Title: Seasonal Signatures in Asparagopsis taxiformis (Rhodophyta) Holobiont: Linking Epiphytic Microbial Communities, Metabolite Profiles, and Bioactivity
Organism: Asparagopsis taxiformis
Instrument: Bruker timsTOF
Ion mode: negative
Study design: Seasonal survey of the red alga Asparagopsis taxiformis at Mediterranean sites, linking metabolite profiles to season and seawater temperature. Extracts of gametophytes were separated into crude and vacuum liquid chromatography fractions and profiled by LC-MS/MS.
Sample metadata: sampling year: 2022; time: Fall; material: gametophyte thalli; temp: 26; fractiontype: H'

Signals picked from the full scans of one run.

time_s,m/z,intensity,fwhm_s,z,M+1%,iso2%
31,250.9387,9.0e3,5,-,-,-
31,174.8814,8.8e3,5,-,-,-
31,121.0296,8.2e3,7,-,-,-
31,300.7883,8.0e3,5,-,-,-
31,142.9174,7.4e3,9,-,-,-
31,300.9394,7.4e3,7,-,-,-
31,222.8179,6.8e3,9,-,-,-
31,140.9194,6.8e3,9,-,-,-
31,256.8260,6.4e3,7,-,-,-
31,296.8388,6.3e3,5,-,-,-
31,298.8057,6.1e3,11,-,-,-
31,254.8466,5.8e3,7,-,-,-
31,266.9337,5.3e3,5,-,-,-
31,176.9008,5.3e3,7,-,-,-
31,302.7889,5.1e3,7,-,-,-
31,302.8327,5.0e3,7,-,-,-
31,201.0043,4.6e3,7,-,-,-
31,174.9030,4.4e3,7,-,-,-
31,256.8438,3.9e3,9,-,-,-
33,286.7400,1.6e6,9,-,-,-
33,284.7419,8.5e5,9,-,-,-
33,288.7380,7.9e5,9,-,-,-
33,264.8371,7.1e4,5,-,-,-
33,266.8350,6.6e4,5,-,-,-
33,332.7284,3.8e4,9,-,-,-
33,334.7262,3.6e4,11,-,-,-
33,358.7386,2.5e4,9,-,-,-
33,242.7904,2.3e4,5,-,-,-
33,360.7365,2.2e4,11,-,-,-
33,228.8332,1.1e4,7,-,-,-
33,356.7414,9.3e3,9,-,-,-
33,362.7347,7.6e3,9,-,-,-
33,242.8338,7.0e3,7,-,-,-
33,226.8353,5.5e3,7,-,-,-
33,244.8310,4.9e3,7,-,-,-
34,244.9320,6.1e4,7,-,-,-
34,236.9084,2.3e4,7,-,-,-
34,238.9063,2.1e4,7,-,-,-
34,258.8116,1.1e4,7,-,-,-
34,299.0067,1.0e4,9,-,-,-
34,216.8011,7.9e3,7,-,-,-
34,222.9286,7.6e3,7,-,-,-
34,220.9308,7.1e3,7,-,-,-
34,283.0292,6.2e3,7,-,-,-
36,201.0257,9.3e4,14,1,18,15
36,312.8232,2.6e4,11,-,-,-
36,159.0150,9.8e3,9,-,-,-
36,194.8976,6.9e3,7,-,-,-
36,187.0098,5.3e3,9,-,-,-
38,217.0034,2.8e5,18,1,7,2
38,380.7142,2.3e5,9,-,-,-
38,174.9926,6.0e4,13,1,4,-
38,374.9926,1.5e4,13,1,11,-
38,202.9877,1.5e4,13,-,-,-
38,359.0149,1.1e4,11,1,23,17
38,132.9820,1.0e4,9,-,-,-
38,173.0134,9.0e3,23,-,-,-
38,332.9822,7.5e3,9,-,-,-
38,220.9962,6.5e3,16,-,-,-
38,157.0359,5.6e3,14,-,-,-
38,317.0047,5.4e3,9,-,-,-
40,346.9275,4.5e3,12,-,-,-
42,392.6608,1.3e4,9,-,-,-
42,390.6632,1.1e4,9,-,-,-
42,200.8382,5.1e3,15,-,-,-
42,394.6570,4.4e3,9,-,-,-
45,170.9438,1.6e4,18,-,-,-
47,168.9466,2.4e4,18,-,-,-
49,212.8962,4.5e3,21,-,-,-
51,442.6430,5.6e3,36,-,-,-
52,438.6499,1.1e5,42,-,-,-
52,214.8939,6.4e3,18,-,-,-
53,440.6453,4.0e4,41,-,-,-
53,436.6495,7.3e3,95,-,-,-
53,271.8443,5.3e3,33,-,-,-
53,439.6477,4.8e3,37,-,-,-
54,144.9649,6.1e4,12,-,-,-
54,337.7405,1.3e4,110,-,-,-
54,294.8596,7.3e3,11,-,-,-
54,563.5544,6.7e3,110,-,-,-
54,435.6528,4.5e3,41,-,-,-
109,448.6497,1.1e4,100,-,-,-
132,188.9057,1.4e4,175,-,-,-
135,444.6436,4.9e3,137,-,-,-
140,276.7998,1.2e5,169,-,-,-
154,426.6941,6.7e3,87,-,-,-
182,312.8235,2.3e4,64,-,-,-
184,244.9321,3.8e3,58,-,-,-
186,226.8306,2.3e4,178,-,-,-
196,380.7145,1.6e5,74,-,-,-
225,416.8475,7.0e3,34,-,-,-
227,414.8498,1.5e4,30,-,-,-
230,412.8518,7.2e3,33,-,-,-
233,358.7389,2.9e4,35,-,-,-
233,356.7410,1.0e4,36,-,-,-
233,362.7349,9.3e3,35,-,-,-
234,360.7370,2.8e4,36,-,-,-
245,141.0171,4.8e3,129,-,-,-
250,328.8800,4.4e3,91,-,-,-
251,222.9153,5.6e3,110,-,-,-
271,508.5889,4.3e3,12,-,-,-
272,510.5872,4.3e3,12,-,-,-
273,334.8968,5.0e3,97,-,-,-
280,294.9042,4.5e3,171,-,-,-
281,464.7842,4.7e3,11,-,-,-
281,462.7864,4.5e3,12,-,-,-
283,228.9322,7.4e3,167,-,-,-
289,242.1765,4.9e3,9,-,-,-
293,136.0404,4.6e3,14,-,-,-
299,146.9491,2.4e4,8,-,-,-
299,148.9463,7.7e3,9,-,-,-
300,430.8285,1.6e4,9,1,11,-
303,181.1347,1.5e5,9,1,11,-
303,458.6734,3.3e4,8,1,8,65
303,190.8988,2.5e4,8,-,-,-
303,456.6754,2.2e4,8,-,-,-
303,192.8968,2.1e4,8,-,-,-
303,414.8497,8.8e3,8,-,-,-
303,454.6775,6.0e3,8,-,-,-
303,462.6695,5.2e3,8,-,-,-
303,412.8512,4.5e3,9,-,-,-
303,416.8470,4.2e3,9,-,-,-
303,255.0152,3.9e3,9,-,-,-
304,402.8247,5.5e3,9,-,-,-
306,404.8209,1.0e4,9,-,-,-
306,406.8186,7.9e3,8,-,-,-
308,502.6639,1.4e4,8,-,-,-
308,508.6576,1.4e4,8,-,-,-
308,363.1565,1.2e4,12,1,19,-
308,526.6998,8.5e3,8,-,-,-
308,528.6980,5.2e3,8,-,-,-
308,524.7018,5.2e3,8,-,-,-
310,238.8851,4.2e4,8,1,5,-
310,504.6617,4.2e4,8,1,6,93
311,448.7705,4.7e4,8,1,10,92
311,250.7538,3.5e4,9,-,-,-
311,446.7722,1.6e4,8,-,-,-
311,335.0516,4.8e3,9,-,-,-
311,252.8913,4.5e3,8,-,-,-
313,414.7236,1.8e5,8,1,7,49
313,412.7258,1.6e5,8,1,7,-
313,410.7279,5.0e4,8,1,7,-
313,252.7519,3.3e4,9,-,-,-
313,418.7191,1.6e4,8,-,-,-
313,452.7666,1.4e4,9,-,-,-
313,248.7560,1.2e4,9,-,-,-
313,158.9493,1.2e4,9,-,-,-
313,254.7498,1.2e4,8,-,-,-
313,254.8889,6.1e3,7,-,-,-
313,160.9463,4.6e3,7,-,-,-
313,202.8987,4.1e3,9,-,-,-
313,204.8966,3.9e3,9,-,-,-
316,301.1775,1.0e4,9,-,-,-
317,498.5824,4.7e3,7,-,-,-
317,508.5728,4.3e3,7,-,-,-
317,240.0793,4.3e3,31,-,-,-
319,502.5784,4.6e4,7,1,7,98
319,500.5804,2.4e4,7,-,-,-
319,506.5744,2.2e4,7,-,-,-
319,333.1461,5.9e3,12,-,-,-
319,331.1302,5.3e3,21,-,-,-
320,315.1357,4.3e3,12,-,-,-
322,448.6446,6.0e4,8,1,5,82
322,446.6468,3.7e4,6,-,-,-
322,452.6404,1.8e4,8,-,-,-
322,444.6485,8.6e3,6,-,-,-
322,366.7204,4.6e3,6,-,-,-
322,368.7181,4.6e3,6,-,-,-
323,239.0780,2.4e4,29,-,-,-
323,221.0674,4.3e3,23,-,-,-
326,418.2001,6.4e4,8,1,26,4
326,440.1817,5.2e3,8,-,-,-
328,157.1237,1.5e4,8,1,15,-
328,209.0852,5.6e3,8,-,-,-
329,293.1765,1.0e5,7,1,19,-
329,345.1461,4.7e4,8,1,20,-
329,236.1059,3.8e4,7,1,17,-
329,221.1551,2.2e4,7,1,15,-
329,313.1199,6.8e3,9,-,-,-
329,315.1583,5.1e3,7,-,-,-
330,642.5091,4.2e3,8,-,-,-
332,408.7133,4.3e3,8,-,-,-
334,277.1812,1.7e4,9,1,21,-
334,309.1713,6.4e3,13,-,-,-
335,452.6627,3.6e4,7,1,8,65
335,450.6649,2.6e4,7,-,-,-
335,500.6843,1.5e4,7,1,13,64
335,498.6861,1.0e4,7,-,-,-
335,448.6664,6.2e3,7,-,-,-
335,456.6595,5.3e3,8,-,-,-
339,164.0718,8.1e3,8,-,-,-
339,375.1558,4.0e3,8,-,-,-
340,224.0931,6.6e3,9,-,-,-
341,391.1513,4.1e3,10,-,-,-
342,375.1018,1.6e4,9,1,22,-
343,315.1354,9.8e3,7,1,22,-
344,343.1878,8.9e3,7,1,21,-
344,532.5716,4.1e3,7,-,-,-
347,528.6788,4.2e4,7,1,11,63
347,526.6811,2.9e4,8,1,11,-
